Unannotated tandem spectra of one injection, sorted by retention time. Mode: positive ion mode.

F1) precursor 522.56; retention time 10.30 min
90.99;0.084, 118.98;0.060, 144.94;0.059, 184.89;0.176, 200.95;0.070, 226.96;0.063, 252.88;0.087, 268.29;0.078, 270.32;0.070, 296.33;0.060
320.86;0.147, 363.94;0.063, 436.49;0.095, 457.85;0.070, 519.33;0.073, 520.58;0.094, 522.38;0.084, 522.60;1.000

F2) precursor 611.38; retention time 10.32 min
90.98;0.054, 200.95;0.065, 220.94;0.057, 233.18;0.057, 256.25;0.061, 268.94;0.072, 281.19;0.057, 336.94;0.056, 404.91;0.067, 472.91;0.065
474.83;0.066, 564.25;0.062, 575.77;0.061, 609.07;0.065, 609.43;0.062, 609.76;0.061, 611.42;1.000, 611.66;0.057

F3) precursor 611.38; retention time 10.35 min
158.96;0.080, 173.16;0.065, 185.13;0.054, 205.70;0.064, 214.15;0.071, 226.95;0.071, 243.93;0.067, 272.20;0.058, 295.88;0.064, 451.86;0.056
472.91;0.063, 571.46;0.058, 577.35;0.062, 608.74;0.057, 608.93;0.082, 609.07;0.063, 611.42;1.000, 611.77;0.061

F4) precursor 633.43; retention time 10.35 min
118.46;0.094, 142.94;0.085, 146.12;0.141, 155.07;0.085, 158.96;0.132, 203.04;0.092, 226.95;0.403, 362.93;0.561, 430.91;0.333, 437.19;0.080
523.03;0.080, 563.45;0.130, 579.47;0.092, 612.42;0.082, 631.44;0.151, 631.56;0.082, 633.33;0.099, 633.47;1.000

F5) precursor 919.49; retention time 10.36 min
158.96;0.595, 226.95;0.976, 230.92;0.774, 238.17;0.571, 270.15;0.583, 280.91;0.619, 362.93;0.905, 462.28;0.595, 491.24;0.690, 507.27;0.667
535.27;0.631, 563.27;0.774, 577.28;0.583, 677.97;0.714, 723.11;0.631, 789.98;0.714, 802.31;0.595, 919.57;1.000

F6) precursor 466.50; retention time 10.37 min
122.10;0.060, 133.99;0.058, 158.96;0.045, 165.06;0.062, 226.96;0.089, 290.16;0.052, 354.80;0.044, 357.14;0.047, 375.57;0.045, 398.24;0.053
442.03;0.052, 461.21;0.055, 466.32;0.091, 466.47;0.046, 466.54;1.000, 466.63;0.045, 466.75;0.048, 466.82;0.084

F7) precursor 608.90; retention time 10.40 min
121.41;0.496, 201.46;0.381, 283.27;0.345, 309.25;0.345, 329.37;0.324, 472.32;0.403, 472.90;1.000, 472.97;0.324, 520.59;0.374, 567.23;0.324
600.93;0.331, 601.42;0.317, 603.50;0.317, 606.42;0.669, 607.21;0.317, 608.51;0.417, 608.95;0.324, 609.22;0.317

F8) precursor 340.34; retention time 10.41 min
137.06;0.054, 138.63;0.053, 165.16;0.052, 179.20;0.061, 184.89;0.096, 212.80;0.062, 235.13;0.050, 240.25;0.057, 272.68;0.053, 273.14;0.060
284.58;0.073, 295.06;0.065, 301.06;0.066, 338.25;0.058, 338.34;0.170, 340.18;0.073, 340.32;0.106, 340.36;1.000

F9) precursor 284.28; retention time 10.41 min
66.58;0.057, 118.96;0.057, 133.98;0.072, 158.02;0.050, 164.70;0.068, 165.62;0.054, 219.10;0.053, 230.87;0.081, 243.05;0.050, 262.90;0.096
284.29;1.000

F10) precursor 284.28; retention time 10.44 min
135.06;0.043, 185.11;0.043, 202.01;0.060, 216.93;0.046, 217.88;0.064, 220.18;0.061, 239.88;0.048, 241.01;0.054, 243.88;0.042, 258.27;0.046
261.50;0.044, 265.25;0.052, 267.74;0.062, 270.36;0.048, 284.24;0.043, 284.30;1.000

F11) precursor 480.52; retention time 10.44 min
122.41;0.058, 132.99;0.056, 226.95;0.075, 232.13;0.068, 243.28;0.093, 244.89;0.065, 254.29;0.061, 257.30;0.058, 313.18;0.058, 343.90;0.078
432.35;0.064, 445.27;0.068, 447.07;0.132, 477.16;0.056, 478.32;0.073, 478.49;0.076, 478.80;0.058, 480.55;1.000

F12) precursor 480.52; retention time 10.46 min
138.10;0.039, 202.10;0.051, 242.93;0.038, 266.27;0.042, 267.38;0.044, 342.87;0.068, 347.22;0.038, 397.29;0.049, 441.29;0.036, 449.24;0.048
478.75;0.050, 480.55;1.000

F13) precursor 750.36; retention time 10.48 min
158.96;0.113, 226.95;0.212, 242.93;0.068, 260.90;0.073, 323.22;0.070, 346.80;0.081, 379.90;0.078, 385.23;0.074, 693.36;0.081, 709.38;1.000
710.39;0.517, 710.49;0.071, 711.38;0.486, 712.38;0.305, 746.50;0.102, 746.85;0.087, 747.48;0.114, 750.40;0.083

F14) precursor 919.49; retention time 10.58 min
226.95;0.388, 232.91;0.149, 306.90;0.234, 362.92;0.176, 492.25;0.295, 498.90;0.187, 506.27;0.251, 507.27;0.325, 519.28;0.174, 563.27;0.162
578.29;0.207, 622.27;0.289, 623.29;0.182, 651.27;0.190, 719.84;0.157, 789.99;0.182, 916.58;0.174, 919.56;1.000

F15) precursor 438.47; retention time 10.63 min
158.63;0.030, 165.45;0.038, 211.56;0.032, 214.26;0.031, 240.28;0.049, 241.03;0.041, 252.98;0.028, 254.98;0.029, 265.70;0.049, 298.11;0.034
305.00;0.032, 340.36;0.040, 370.19;0.036, 371.16;0.051, 391.14;0.035, 436.35;0.029, 438.26;0.032, 438.50;1.000

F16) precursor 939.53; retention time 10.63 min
200.95;0.030, 226.95;0.117, 227.96;0.039, 257.17;0.025, 362.93;0.072, 378.91;0.026, 400.91;0.027, 498.90;0.036, 561.26;0.027, 568.23;0.026
770.91;0.029, 801.86;0.035, 909.49;0.029, 923.53;0.026, 936.59;0.029, 937.58;0.035, 939.59;1.000, 939.75;0.057

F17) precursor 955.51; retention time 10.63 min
46.39;0.042, 158.97;0.046, 226.95;0.169, 236.23;0.041, 242.94;0.039, 294.94;0.039, 397.53;0.059, 438.51;0.039, 494.54;0.042, 499.24;0.042
609.84;0.043, 753.14;0.040, 838.84;0.041, 869.76;0.042, 943.61;0.040, 944.14;0.040, 955.57;1.000, 955.74;0.065

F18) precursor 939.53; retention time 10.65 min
181.15;0.032, 221.11;0.027, 226.95;0.086, 264.93;0.027, 283.90;0.027, 320.88;0.035, 362.93;0.047, 430.89;0.051, 472.75;0.031, 515.21;0.029
555.19;0.028, 566.88;0.034, 627.26;0.055, 631.22;0.031, 634.87;0.032, 800.82;0.031, 811.21;0.028, 939.60;1.000

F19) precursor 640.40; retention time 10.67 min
51.05;0.038, 158.97;0.038, 226.95;0.065, 283.26;0.053, 284.26;0.057, 285.87;0.049, 298.86;0.037, 371.17;0.035, 402.24;0.036, 430.92;0.044
432.92;0.052, 498.93;0.038, 507.14;0.037, 516.39;0.038, 606.89;0.065, 637.41;0.068, 638.47;0.044, 640.44;1.000

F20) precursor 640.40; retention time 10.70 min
158.96;0.053, 226.96;0.060, 228.96;0.038, 242.92;0.039, 268.97;0.047, 279.13;0.038, 283.26;0.063, 359.26;0.042, 362.93;0.053, 507.48;0.042
589.71;0.038, 592.26;0.042, 601.44;0.043, 637.24;0.042, 637.93;0.043, 638.45;0.050, 640.45;1.000, 640.79;0.040

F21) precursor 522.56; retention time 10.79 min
103.96;0.061, 111.81;0.063, 184.89;0.117, 216.93;0.075, 278.74;0.083, 320.86;0.080, 421.89;0.087, 436.41;0.071, 441.30;0.066, 456.83;0.136
476.43;0.065, 519.33;0.083, 519.56;0.083, 520.56;0.063, 520.81;0.068, 522.41;0.070, 522.60;1.000, 522.84;0.078

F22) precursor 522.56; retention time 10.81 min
160.95;0.061, 162.21;0.070, 184.89;0.089, 270.32;0.077, 320.86;0.155, 321.89;0.075, 330.85;0.057, 354.07;0.062, 385.20;0.058, 388.86;0.087
389.85;0.061, 453.16;0.057, 481.04;0.070, 481.51;0.071, 484.49;0.063, 519.57;0.084, 520.58;0.163, 522.60;1.000

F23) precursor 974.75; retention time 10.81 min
58.50;0.076, 158.97;0.093, 162.44;0.096, 226.95;1.000, 242.93;0.089, 294.93;0.082, 312.01;0.076, 338.06;0.089, 362.92;0.259, 430.92;0.211
481.55;0.074, 494.57;0.103, 566.89;0.096, 634.88;0.089, 702.86;0.185, 771.84;0.112, 838.83;0.094, 971.64;0.132

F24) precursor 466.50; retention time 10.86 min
132.23;0.076, 158.97;0.066, 223.89;0.079, 226.95;0.176, 264.93;0.074, 352.81;0.066, 388.31;0.064, 399.18;0.062, 399.21;0.076, 430.90;0.079
430.93;0.086, 444.15;0.062, 464.28;0.073, 464.51;0.164, 466.31;0.090, 466.53;1.000, 466.62;0.096, 466.82;0.083

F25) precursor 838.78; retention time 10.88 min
133.98;0.079, 158.96;0.226, 226.95;1.000, 337.12;0.083, 362.93;0.130, 428.92;0.072, 430.91;0.104, 494.56;0.093, 566.89;0.257, 567.90;0.112
602.38;0.069, 634.88;0.114, 702.86;0.281, 703.87;0.079, 835.54;0.090, 836.56;0.072, 836.74;0.074, 838.54;0.077

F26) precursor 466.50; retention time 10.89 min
129.99;0.094, 135.05;0.080, 219.10;0.078, 226.95;0.135, 236.14;0.080, 243.29;0.099, 252.88;0.078, 294.50;0.071, 332.15;0.073, 352.81;0.082
363.94;0.074, 425.37;0.078, 450.38;0.076, 464.28;0.111, 464.39;0.080, 466.33;0.155, 466.47;0.097, 466.54;1.000

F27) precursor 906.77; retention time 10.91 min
135.01;0.096, 158.97;0.218, 226.95;1.000, 242.93;0.128, 284.27;0.087, 362.92;0.203, 430.91;0.264, 498.90;0.141, 566.90;0.119, 567.89;0.111
634.88;0.336, 702.85;0.186, 703.88;0.117, 770.85;0.202, 772.82;0.115, 838.77;0.087, 838.86;0.112, 904.66;0.091

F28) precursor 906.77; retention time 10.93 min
158.90;0.077, 158.97;0.121, 226.95;1.000, 362.93;0.172, 430.91;0.151, 494.58;0.161, 498.90;0.168, 528.92;0.093, 566.89;0.154, 634.88;0.179
635.88;0.135, 702.85;0.179, 754.66;0.081, 770.86;0.448, 837.28;0.091, 902.16;0.088, 903.58;0.077, 904.63;0.082

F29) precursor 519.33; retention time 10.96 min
182.90;0.107, 184.90;0.099, 192.99;0.082, 200.96;0.092, 261.14;0.101, 270.33;0.113, 308.33;0.120, 337.26;0.113, 361.19;0.092, 399.83;0.086
411.13;0.086, 430.90;0.099, 516.36;0.136, 517.36;0.109, 519.00;0.084, 519.31;0.084, 519.37;1.000, 519.56;0.184

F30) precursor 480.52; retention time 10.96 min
106.64;0.068, 149.13;0.067, 226.95;0.068, 228.26;0.067, 256.26;0.093, 257.28;0.073, 258.27;0.081, 263.16;0.068, 315.28;0.068, 345.19;0.076
371.16;0.101, 421.23;0.094, 442.29;0.084, 445.27;0.080, 445.78;0.065, 478.47;0.071, 480.20;0.068, 480.55;1.000

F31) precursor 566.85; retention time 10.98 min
50.49;0.067, 59.26;0.052, 158.96;0.279, 226.95;1.000, 230.94;0.077, 289.18;0.056, 294.94;0.164, 362.93;0.548, 363.88;0.058, 363.93;0.084
430.92;0.279, 432.87;0.057, 563.46;0.080, 564.36;0.077, 564.65;0.058, 566.58;0.091, 566.62;0.099, 566.89;0.065

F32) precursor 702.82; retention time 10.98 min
158.97;0.193, 226.95;1.000, 227.95;0.144, 292.16;0.087, 293.18;0.077, 294.94;0.143, 362.92;0.188, 430.91;0.570, 432.92;0.079, 447.27;0.082
498.90;0.251, 566.89;0.275, 588.34;0.084, 664.93;0.079, 669.45;0.131, 669.96;0.161, 700.47;0.233, 702.85;0.113

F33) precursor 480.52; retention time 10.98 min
107.09;0.080, 163.17;0.083, 183.07;0.073, 229.28;0.083, 230.25;0.085, 233.65;0.075, 242.93;0.081, 256.26;0.141, 256.30;0.076, 352.80;0.068
369.21;0.071, 371.17;0.075, 385.25;0.093, 424.46;0.090, 456.67;0.083, 478.39;0.088, 480.55;1.000, 480.61;0.075

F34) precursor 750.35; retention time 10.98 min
158.96;0.116, 226.95;0.273, 242.93;0.075, 344.79;0.095, 430.92;0.073, 446.89;0.075, 694.35;0.073, 709.38;1.000, 710.38;0.448, 711.38;0.917
712.38;0.197, 716.46;0.079, 746.84;0.087, 747.56;0.079, 747.85;0.078, 748.56;0.084, 748.85;0.159, 750.50;0.114

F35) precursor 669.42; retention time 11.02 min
158.96;0.052, 168.00;0.037, 226.95;0.193, 272.19;0.035, 294.95;0.034, 311.29;0.035, 352.84;0.036, 362.93;0.046, 390.28;0.035, 430.92;0.083
446.31;0.037, 498.90;0.072, 569.44;0.045, 640.44;0.035, 664.74;0.035, 669.46;1.000, 669.65;0.059, 669.70;0.052

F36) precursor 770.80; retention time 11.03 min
158.96;0.278, 165.05;0.100, 226.95;1.000, 227.95;0.100, 294.93;0.172, 333.31;0.089, 362.92;0.520, 388.26;0.108, 425.14;0.089, 430.91;0.329
498.90;0.240, 566.89;0.403, 634.87;0.250, 636.43;0.123, 702.82;0.091, 702.87;0.123, 767.50;0.098, 770.63;0.106

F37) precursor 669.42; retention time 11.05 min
226.95;0.147, 227.95;0.025, 301.22;0.027, 362.93;0.061, 430.91;0.054, 431.92;0.026, 472.90;0.024, 498.90;0.039, 498.92;0.059, 524.87;0.024
566.89;0.026, 634.89;0.024, 640.46;0.024, 658.99;0.027, 666.98;0.047, 667.40;0.029, 669.06;0.026, 669.47;1.000

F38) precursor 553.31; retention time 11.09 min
185.13;0.057, 216.92;0.092, 226.95;0.070, 270.33;0.067, 353.93;0.056, 441.22;0.133, 443.22;0.065, 497.28;1.000, 498.28;0.344, 499.29;0.165
550.59;0.064, 550.64;0.112, 551.33;0.069, 551.37;0.102, 551.63;0.066, 553.38;0.099, 553.43;0.057, 553.62;0.068

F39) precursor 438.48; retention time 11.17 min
159.97;0.034, 178.15;0.030, 202.96;0.034, 214.25;0.031, 224.93;0.043, 229.27;0.032, 301.17;0.033, 301.20;0.032, 305.20;0.034, 371.17;0.079
371.89;0.037, 372.16;0.030, 373.15;0.030, 395.20;0.034, 400.97;0.028, 438.23;0.056, 438.28;0.053, 438.50;1.000

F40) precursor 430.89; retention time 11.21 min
72.04;0.046, 81.67;0.055, 127.15;0.040, 153.17;0.054, 158.96;0.125, 187.12;0.050, 226.95;1.000, 226.99;0.052, 227.96;0.109, 228.96;0.048
237.13;0.043, 263.13;0.054, 294.94;0.048, 296.05;0.045, 318.87;0.042, 320.86;0.043, 388.84;0.043, 429.28;0.049

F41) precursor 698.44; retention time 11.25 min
133.09;0.090, 158.96;0.221, 159.97;0.088, 226.95;1.000, 265.97;0.119, 311.30;0.098, 362.93;0.221, 363.93;0.096, 364.94;0.112, 430.92;0.444
489.80;0.125, 494.32;0.100, 566.89;0.231, 634.87;0.299, 650.93;0.088, 695.43;0.090, 698.49;0.247, 698.57;0.100

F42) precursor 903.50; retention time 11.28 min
226.95;1.000, 292.95;0.104, 352.22;0.104, 362.93;0.314, 426.20;0.119, 430.91;0.135, 494.57;0.148, 498.89;0.112, 566.89;0.140, 634.88;0.261
662.91;0.104, 702.87;0.225, 770.85;0.227, 825.53;0.242, 826.54;0.135, 885.55;0.212, 886.55;0.170, 903.56;0.485

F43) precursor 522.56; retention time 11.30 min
158.97;0.050, 182.90;0.059, 184.89;0.054, 185.90;0.046, 216.92;0.050, 226.95;0.050, 252.88;0.068, 270.33;0.047, 282.32;0.052, 333.95;0.048
361.34;0.059, 388.88;0.071, 435.18;0.056, 488.35;0.048, 519.36;0.061, 519.83;0.047, 520.58;0.106, 522.60;1.000

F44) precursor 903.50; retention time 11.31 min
158.96;0.269, 226.19;0.162, 226.95;0.887, 294.94;0.158, 362.93;0.238, 430.92;0.304, 634.87;0.216, 703.84;0.156, 770.86;0.213, 810.55;0.216
825.52;0.256, 826.52;0.160, 853.53;0.231, 854.51;0.209, 885.56;0.393, 886.56;0.351, 887.56;0.240, 903.56;1.000

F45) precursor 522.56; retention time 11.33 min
64.39;0.044, 94.23;0.047, 135.05;0.043, 184.88;0.073, 185.89;0.041, 207.96;0.049, 226.95;0.047, 252.87;0.044, 270.32;0.070, 310.35;0.040
317.91;0.047, 321.14;0.043, 385.19;0.041, 418.31;0.043, 428.39;0.047, 502.49;0.044, 520.57;0.086, 522.59;1.000

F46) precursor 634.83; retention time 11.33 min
158.96;0.395, 190.01;0.082, 208.99;0.091, 211.14;0.070, 225.23;0.070, 226.95;1.000, 227.95;0.108, 294.94;0.071, 310.37;0.070, 345.73;0.087
362.93;0.283, 365.93;0.068, 430.92;0.364, 478.46;0.079, 498.90;0.079, 564.47;0.067, 566.89;0.099, 566.93;0.071

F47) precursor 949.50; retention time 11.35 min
479.24;0.185, 480.25;0.074, 501.23;0.107, 502.24;0.075, 504.25;0.092, 507.27;0.170, 508.29;0.101, 534.27;0.074, 535.27;0.214, 536.27;0.131
551.26;0.105, 565.28;0.485, 566.28;0.201, 651.29;0.095, 652.28;0.123, 844.55;0.114, 845.55;0.138, 949.57;1.000

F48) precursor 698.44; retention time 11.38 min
90.98;0.045, 129.95;0.069, 218.92;0.068, 226.95;0.241, 311.29;0.083, 344.18;0.044, 362.93;0.077, 430.92;0.108, 460.39;0.044, 498.91;0.049
506.56;0.045, 628.92;0.049, 677.87;0.046, 679.40;0.049, 680.96;0.056, 696.54;0.055, 698.48;1.000, 698.61;0.055

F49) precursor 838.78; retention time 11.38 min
117.74;0.093, 120.36;0.098, 151.15;0.095, 158.96;0.180, 226.95;1.000, 294.94;0.235, 362.93;0.124, 430.92;0.413, 474.46;0.082, 498.90;0.184
566.89;0.319, 567.89;0.138, 568.93;0.093, 634.88;0.156, 702.87;0.441, 703.87;0.117, 770.87;0.156, 838.85;0.117

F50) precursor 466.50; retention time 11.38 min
214.26;0.081, 242.29;0.072, 268.63;0.066, 331.17;0.093, 388.13;0.076, 406.20;0.070, 463.38;0.066, 463.77;0.093, 463.80;0.076, 464.42;0.091
464.48;0.074, 464.52;0.125, 466.32;0.110, 466.53;1.000, 466.82;0.174

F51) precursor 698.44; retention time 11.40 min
158.96;0.095, 214.16;0.050, 226.95;0.134, 362.93;0.061, 404.24;0.047, 430.91;0.280, 431.88;0.044, 498.89;0.071, 510.57;0.041, 566.89;0.092
651.42;0.044, 669.46;0.047, 681.76;0.041, 696.01;0.067, 696.60;0.047, 698.49;1.000, 698.62;0.051, 698.68;0.043

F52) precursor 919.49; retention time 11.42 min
226.95;0.104, 362.93;0.074, 492.21;0.090, 503.24;0.074, 504.25;0.085, 531.24;0.101, 591.26;0.319, 592.25;0.300, 593.26;0.147, 659.28;0.111
660.29;0.119, 677.30;0.175, 679.32;0.069, 815.55;0.075, 832.55;0.152, 833.54;0.103, 901.55;0.094, 919.56;1.000

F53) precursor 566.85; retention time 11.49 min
156.99;0.076, 158.97;0.470, 159.97;0.081, 211.24;0.076, 226.95;0.671, 240.28;0.076, 362.93;1.000, 362.99;0.087, 363.94;0.121, 430.92;0.532
471.32;0.076, 532.36;0.163, 532.87;0.097, 563.28;0.077, 563.84;0.077, 564.61;0.136, 565.17;0.077, 566.62;0.158

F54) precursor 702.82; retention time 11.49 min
135.49;0.100, 158.96;0.301, 193.08;0.094, 195.53;0.093, 226.95;1.000, 327.70;0.123, 362.93;0.239, 430.91;0.761, 498.90;0.214, 566.88;0.171
591.39;0.123, 634.87;0.130, 698.99;0.319, 699.49;0.169, 699.59;0.112, 700.01;0.096, 700.49;0.100, 702.87;0.121

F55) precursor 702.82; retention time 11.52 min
73.39;0.084, 77.00;0.100, 156.99;0.104, 158.96;0.410, 182.97;0.095, 226.95;1.000, 294.94;0.109, 362.93;0.421, 362.98;0.106, 430.92;0.811
479.27;0.091, 498.90;0.142, 566.88;0.215, 669.48;0.149, 698.98;0.419, 699.49;0.470, 699.99;0.213, 700.51;0.153

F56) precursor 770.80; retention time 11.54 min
158.97;0.213, 211.82;0.099, 226.95;1.000, 293.95;0.083, 294.87;0.085, 320.86;0.131, 336.93;0.088, 362.93;0.220, 430.91;0.538, 431.92;0.111
494.63;0.088, 498.90;0.488, 499.90;0.100, 561.12;0.086, 566.89;0.436, 634.88;0.213, 770.70;0.083, 770.85;0.097

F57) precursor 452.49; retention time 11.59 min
188.11;0.064, 216.91;0.064, 240.26;0.089, 263.13;0.073, 271.33;0.087, 286.99;0.067, 289.91;0.071, 313.33;0.074, 317.92;0.080, 371.16;0.074
420.98;0.078, 450.36;0.097, 452.13;0.069, 452.31;0.108, 452.52;1.000, 452.73;0.089, 452.80;0.069

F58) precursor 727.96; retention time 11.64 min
227.98;0.081, 252.88;0.078, 336.94;0.092, 388.86;0.113, 430.91;0.128, 613.47;0.074, 619.31;0.078, 657.36;0.105, 684.43;0.078, 685.44;1.000
686.44;0.577, 686.51;0.123, 687.44;0.160, 688.44;0.074, 699.00;0.078, 724.61;0.079, 725.84;0.102, 728.00;0.330

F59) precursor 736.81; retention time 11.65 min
158.96;0.156, 226.83;0.101, 226.95;1.000, 294.93;0.145, 362.93;0.142, 430.92;0.369, 449.90;0.088, 461.35;0.096, 499.94;0.090, 522.58;0.101
563.34;0.086, 566.89;0.107, 698.97;0.090, 733.49;0.118, 733.56;0.182, 733.84;0.107, 734.54;0.094, 736.48;0.123

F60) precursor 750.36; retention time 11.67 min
158.96;0.159, 226.95;0.276, 242.93;0.095, 253.11;0.095, 362.93;0.122, 549.31;0.086, 685.44;0.351, 686.44;0.130, 693.36;0.108, 702.86;0.110
709.38;1.000, 710.40;0.283, 711.39;0.280, 712.38;0.195, 719.98;0.093, 746.85;0.208, 747.85;0.188, 748.47;0.088

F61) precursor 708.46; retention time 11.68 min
226.95;0.127, 299.97;0.085, 383.14;0.090, 439.21;0.202, 440.20;0.130, 495.27;1.000, 496.27;0.201, 497.27;0.195, 551.33;0.539, 552.33;0.306
607.39;0.117, 608.39;0.078, 637.41;0.081, 663.45;0.632, 664.46;0.397, 665.47;0.113, 705.45;0.072, 708.51;0.933

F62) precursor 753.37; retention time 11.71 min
90.09;0.074, 158.96;0.089, 226.56;0.068, 226.95;0.103, 467.55;0.071, 481.52;0.069, 595.19;0.072, 685.43;1.000, 686.43;0.535, 687.43;0.130
688.45;0.084, 709.38;0.525, 710.39;0.344, 711.39;0.345, 712.38;0.178, 749.49;0.099, 751.50;0.103, 753.42;0.156

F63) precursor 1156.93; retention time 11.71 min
226.95;0.157, 258.72;0.040, 307.31;0.037, 336.93;0.039, 362.93;0.059, 428.03;0.043, 430.91;0.040, 437.18;0.037, 494.56;1.000, 495.57;0.406
496.57;0.130, 498.90;0.117, 634.87;0.039, 652.86;0.040, 685.44;0.057, 763.50;0.038, 1111.73;0.041, 1157.01;0.096

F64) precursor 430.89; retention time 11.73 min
68.67;0.058, 83.63;0.048, 145.05;0.054, 148.70;0.067, 158.97;0.253, 225.16;0.044, 226.95;1.000, 227.96;0.151, 265.96;0.083, 310.30;0.048
362.93;0.081, 428.21;0.044, 428.31;0.056, 428.72;0.049, 429.27;0.062, 429.31;0.061, 430.58;0.048, 431.25;0.065

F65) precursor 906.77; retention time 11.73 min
158.96;0.214, 226.95;1.000, 249.17;0.120, 294.94;0.224, 430.92;0.254, 431.92;0.132, 498.90;0.142, 566.88;0.250, 634.88;0.354, 685.43;0.126
686.45;0.250, 702.86;0.340, 770.85;0.382, 853.52;0.136, 885.56;0.190, 886.56;0.182, 903.56;0.324, 904.57;0.156

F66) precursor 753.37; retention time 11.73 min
71.46;0.066, 158.97;0.065, 200.95;0.065, 226.95;0.177, 380.95;0.070, 384.21;0.065, 430.92;0.074, 582.77;0.073, 685.44;1.000, 686.44;0.438
687.43;0.072, 709.38;0.395, 710.38;0.174, 711.38;0.302, 712.38;0.149, 749.51;0.064, 753.42;0.068, 753.56;0.080

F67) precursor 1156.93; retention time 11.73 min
200.94;0.035, 226.95;0.180, 294.94;0.064, 362.93;0.053, 430.92;0.035, 482.41;0.036, 494.56;1.000, 494.74;0.036, 495.57;0.337, 497.57;0.046
498.91;0.107, 518.24;0.035, 659.43;0.037, 686.43;0.059, 827.60;0.035, 974.85;0.039, 1108.29;0.038, 1157.02;0.053

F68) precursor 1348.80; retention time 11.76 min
158.96;0.095, 226.95;0.497, 362.93;0.126, 430.91;0.112, 437.18;0.099, 566.88;0.099, 634.87;0.099, 685.24;0.152, 685.44;1.000, 685.76;0.087
686.45;0.274, 737.81;0.087, 827.70;0.122, 932.76;0.091, 951.34;0.085, 1017.30;0.148, 1082.76;0.107, 1348.90;0.132

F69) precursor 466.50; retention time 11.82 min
162.93;0.024, 185.36;0.028, 210.58;0.027, 226.95;0.046, 242.28;0.038, 265.98;0.031, 274.63;0.024, 277.89;0.027, 385.87;0.023, 398.98;0.026
404.66;0.025, 430.91;0.036, 430.92;0.037, 464.30;0.055, 466.32;0.096, 466.40;0.028, 466.53;1.000, 466.82;0.057

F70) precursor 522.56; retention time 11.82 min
200.81;0.051, 226.95;0.073, 237.10;0.045, 255.29;0.043, 268.35;0.056, 270.28;0.042, 270.31;0.112, 282.33;0.052, 317.16;0.045, 347.22;0.040
385.20;0.043, 471.83;0.040, 481.50;0.042, 489.30;0.040, 519.83;0.047, 519.93;0.045, 520.58;0.139, 522.60;1.000

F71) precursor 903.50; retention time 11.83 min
111.69;0.124, 158.96;0.136, 173.09;0.091, 226.95;1.000, 227.95;0.165, 241.17;0.093, 294.94;0.233, 362.93;0.323, 430.92;0.108, 498.90;0.125
566.89;0.172, 624.39;0.093, 634.88;0.256, 702.87;0.179, 770.84;0.111, 885.57;0.133, 886.57;0.111, 903.56;0.229

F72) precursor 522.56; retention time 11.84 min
144.98;0.029, 218.91;0.026, 226.95;0.051, 231.71;0.026, 233.10;0.027, 252.87;0.027, 254.29;0.026, 268.30;0.026, 270.31;0.059, 271.33;0.027
292.30;0.026, 315.25;0.030, 320.86;0.027, 481.29;0.026, 492.56;0.029, 520.58;0.081, 522.44;0.027, 522.59;1.000

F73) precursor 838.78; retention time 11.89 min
142.94;0.064, 158.97;0.084, 226.95;1.000, 294.94;0.142, 305.19;0.066, 362.93;0.085, 422.89;0.082, 430.91;0.287, 451.08;0.065, 474.34;0.085
498.90;0.097, 500.91;0.071, 566.88;0.150, 634.87;0.142, 702.87;0.278, 703.86;0.122, 770.86;0.077, 838.82;0.073

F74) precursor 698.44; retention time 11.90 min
71.19;0.097, 158.97;0.333, 218.92;0.105, 226.95;1.000, 234.95;0.101, 311.30;0.112, 357.14;0.105, 362.93;0.355, 430.92;0.357, 432.03;0.112
498.90;0.138, 566.88;0.523, 634.90;0.178, 646.85;0.099, 670.68;0.126, 692.84;0.095, 698.50;0.624, 698.61;0.097

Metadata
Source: Cyanobacteria
Acquired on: maXis
Preparation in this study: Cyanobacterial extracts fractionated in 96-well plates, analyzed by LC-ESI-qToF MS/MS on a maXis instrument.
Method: LC-ESI-qToF MS/MS, maXis
Dataset: Cyanobacteria
